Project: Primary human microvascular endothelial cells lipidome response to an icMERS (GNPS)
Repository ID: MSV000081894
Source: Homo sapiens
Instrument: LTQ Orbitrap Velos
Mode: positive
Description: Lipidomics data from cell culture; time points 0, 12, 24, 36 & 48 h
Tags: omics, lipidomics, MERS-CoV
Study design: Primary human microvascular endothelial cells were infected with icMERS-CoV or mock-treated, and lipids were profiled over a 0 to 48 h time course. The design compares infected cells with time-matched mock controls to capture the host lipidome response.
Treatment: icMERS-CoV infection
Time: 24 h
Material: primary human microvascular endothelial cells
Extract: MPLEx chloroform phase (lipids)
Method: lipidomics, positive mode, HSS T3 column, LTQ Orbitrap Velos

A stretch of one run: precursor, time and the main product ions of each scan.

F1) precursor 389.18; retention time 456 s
# Intense (> 25 %)
105.0991 / 106.0814 / 282.1343 / 283.1349
# Moderate (5–25 %)
97.0508 / 107.1409 / 127.0231 / 128.1254 / 264.0806 / 265.1053 / 267.1343 / 281.0903 / 333.1522 / 371.2917

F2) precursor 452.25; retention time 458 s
# Intense (> 25 %)
97.1206 / 99.0884 / 113.1303 / 123.0559 / 394.3508 / 407.3136 / 418.2923 / 434.3240 / 435.2509 / 443.4555
# Moderate (5–25 %)
111.0689 / 157.0745 / 381.3780 / 392.3528

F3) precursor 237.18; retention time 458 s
# Intense (> 25 %)
219.1736
# Moderate (5–25 %)
121.0907 / 177.1732 / 179.1368 / 193.0912 / 201.1471 / 209.0570
# Faint (≤ 5 %)
149.1128 / 163.1416 / 167.1495 / 181.1523 / 191.1736

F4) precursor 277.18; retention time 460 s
# Intense (> 25 %)
221.1197 / 259.1495
# Moderate (5–25 %)
137.0890 / 149.0580 / 155.0918 / 165.0758 / 193.1231 / 203.0834 / 249.2063
# Faint (≤ 5 %)
217.2255 / 219.2070 / 231.1636 / 235.1875 / 241.2363

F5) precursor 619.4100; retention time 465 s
# Intense (> 25 %)
559.3630 / 602.4095
# Moderate (5–25 %)
601.7720

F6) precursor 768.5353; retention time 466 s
# Intense (> 25 %)
377.2095 / 392.3321 / 393.3494 / 394.2541 / 751.4184 / 752.6646
# Moderate (5–25 %)
283.2407 / 303.0162 / 375.3326 / 629.7892 / 640.3585 / 650.2827 / 702.6188 / 761.1843

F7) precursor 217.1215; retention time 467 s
# Intense (> 25 %)
161.1498 / 175.1996 / 189.1307 / 199.1460
# Moderate (5–25 %)
95.1046 / 119.1300 / 121.0638 / 135.1028 / 147.1468 / 149.1757 / 155.1128 / 159.1409 / 171.1486 / 173.1855

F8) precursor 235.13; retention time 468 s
# Intense (> 25 %)
167.0773 / 179.1139 / 217.1900
# Moderate (5–25 %)
83.1101 / 113.0731 / 135.0916 / 149.0523 / 151.1017 / 165.1178 / 189.1406 / 193.1323 / 207.2107
# Faint (≤ 5 %)
137.1277 / 175.1847

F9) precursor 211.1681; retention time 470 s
# Intense (> 25 %)
211.1688
# Moderate (5–25 %)
95.0850 / 97.1007 / 109.1008 / 123.0801 / 123.1165 / 127.0750 / 137.0958 / 141.0907 / 151.1113 / 165.1634
# Faint (≤ 5 %)
109.0644 / 155.1062 / 193.1582

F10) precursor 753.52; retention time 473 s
# Intense (> 25 %)
376.3157 / 377.3012 / 378.2749 / 736.5933
# Moderate (5–25 %)
693.5765

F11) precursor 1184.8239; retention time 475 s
# Intense (> 25 %)
1167.0160 / 1167.7590
# Moderate (5–25 %)
313.3852 / 546.7853 / 567.4811 / 580.0190 / 777.5400 / 843.4991 / 885.6003 / 929.9650 / 1028.8448 / 1082.4769 / 1097.6066 / 1139.6245

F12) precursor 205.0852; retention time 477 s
# Intense (> 25 %)
135.1422 / 149.0306 / 163.1336 / 177.1210 / 187.1340
# Moderate (5–25 %)
121.0999
# Faint (≤ 5 %)
85.1010 / 123.1062 / 133.1570 / 137.0748 / 147.0940

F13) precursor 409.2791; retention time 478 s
# Intense (> 25 %)
391.3025 / 392.3972
# Moderate (5–25 %)
123.0777 / 140.1539 / 255.1349 / 277.2299 / 321.2891 / 335.3274 / 336.3620 / 349.2774 / 351.3161 / 363.3099 / 373.3739 / 394.3543

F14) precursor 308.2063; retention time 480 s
# Intense (> 25 %)
207.1376 / 224.1686 / 290.2261 / 291.2599
# Moderate (5–25 %)
225.1689
# Faint (≤ 5 %)
208.2405 / 250.1764 / 252.3047 / 272.2386 / 276.2884 / 280.2935

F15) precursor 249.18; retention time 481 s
# Intense (> 25 %)
127.0598 / 231.1804
# Moderate (5–25 %)
135.0794 / 149.0724 / 161.1020 / 173.1240 / 175.1252 / 179.1027 / 191.1248 / 193.1455 / 203.1422 / 221.1719
# Faint (≤ 5 %)
176.2129 / 189.1866

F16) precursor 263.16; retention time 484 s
# Intense (> 25 %)
141.0995 / 245.1740
# Moderate (5–25 %)
149.0597 / 217.1501
# Faint (≤ 5 %)
175.1862 / 179.1068 / 189.2113 / 203.1725 / 205.1806 / 207.2212

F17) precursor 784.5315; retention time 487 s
# Intense (> 25 %)
409.2659 / 599.6497 / 754.9354 / 766.4441 / 767.4326
# Moderate (5–25 %)
401.3276 / 408.3823 / 483.4250 / 577.5274 / 687.6902 / 697.4537 / 749.4979 / 752.5184 / 776.6360

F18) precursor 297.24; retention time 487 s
# Intense (> 25 %)
279.2310
# Moderate (5–25 %)
95.0851 / 109.1008 / 123.1165 / 137.0956 / 147.0801 / 149.1321 / 151.1478 / 165.1635 / 175.0750 / 233.2261 / 243.2105 / 251.2364 / 261.2208

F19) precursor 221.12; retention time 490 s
# Intense (> 25 %)
221.1168
# Moderate (5–25 %)
165.0541 / 193.1218
# Faint (≤ 5 %)
137.0594 / 147.0800 / 149.0956 / 151.0749 / 151.1109 / 161.0956 / 165.0908 / 175.1113 / 179.1062 / 203.1064 / 203.1425

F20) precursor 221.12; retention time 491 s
# Intense (> 25 %)
165.0833 / 203.1616
# Moderate (5–25 %)
151.1311 / 175.0929 / 179.1178 / 193.1250
# Faint (≤ 5 %)
135.0454 / 149.1596

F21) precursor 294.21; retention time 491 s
# Intense (> 25 %)
210.1225 / 221.1721 / 276.3163 / 277.1709
# Moderate (5–25 %)
195.2109 / 209.1567 / 211.1777 / 238.1488
# Faint (≤ 5 %)
258.2816 / 262.2534 / 275.1973

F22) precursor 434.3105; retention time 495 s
# Intense (> 25 %)
376.2245
# Moderate (5–25 %)
384.7491 / 416.7401 / 417.3434
# Faint (≤ 5 %)
415.8773

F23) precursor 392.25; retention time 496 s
# Intense (> 25 %)
308.1959 / 374.2424 / 392.2528

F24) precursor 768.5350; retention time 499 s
# Intense (> 25 %)
376.2886 / 393.3573 / 751.3749
# Moderate (5–25 %)
392.1516 / 723.3320 / 733.6448
# Faint (≤ 5 %)
512.1080 / 578.8209 / 638.5139 / 670.2233

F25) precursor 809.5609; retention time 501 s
# Intense (> 25 %)
780.0148
# Moderate (5–25 %)
398.3246 / 433.2421 / 434.2313 / 649.6567 / 722.6821 / 751.5864 / 773.5215 / 774.6099 / 780.6326 / 791.5875 / 792.5397 / 793.6449
# Faint (≤ 5 %)
624.7865

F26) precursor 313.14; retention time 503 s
# Intense (> 25 %)
191.1015 / 205.0561 / 253.2177 / 257.1096 / 295.2196
# Moderate (5–25 %)
91.0424 / 99.1263 / 149.0125 / 213.1025 / 225.2151 / 239.2059 / 267.2449 / 271.1833 / 277.2149

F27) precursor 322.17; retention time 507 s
# Intense (> 25 %)
266.1791 / 303.2348 / 304.2735 / 305.2051
# Moderate (5–25 %)
220.1530 / 234.2534 / 236.1595 / 238.1671 / 248.2878 / 251.2164 / 264.2158 / 277.2755 / 286.2862 / 294.3559

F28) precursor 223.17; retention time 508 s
# Intense (> 25 %)
205.1445
# Moderate (5–25 %)
123.1082 / 137.1688 / 139.1417 / 147.1393 / 149.1476 / 153.1233 / 163.1590 / 165.1195 / 167.1070 / 177.1438 / 181.2153 / 187.2282 / 195.1873

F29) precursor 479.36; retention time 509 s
# Intense (> 25 %)
102.1273 / 103.1306 / 308.1959 / 374.2427 / 392.2532
# Moderate (5–25 %)
163.0517 / 179.0458 / 193.0620 / 423.1311
# Faint (≤ 5 %)
104.1333 / 161.0347 / 207.1131 / 216.1640 / 416.2935

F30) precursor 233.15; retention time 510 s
# Intense (> 25 %)
135.0438 / 149.0630 / 163.1602 / 177.1139 / 205.1169 / 215.1318
# Moderate (5–25 %)
123.1549 / 175.1970 / 187.1340 / 189.1186 / 191.1595
# Faint (≤ 5 %)
109.1446 / 137.1591 / 161.1346
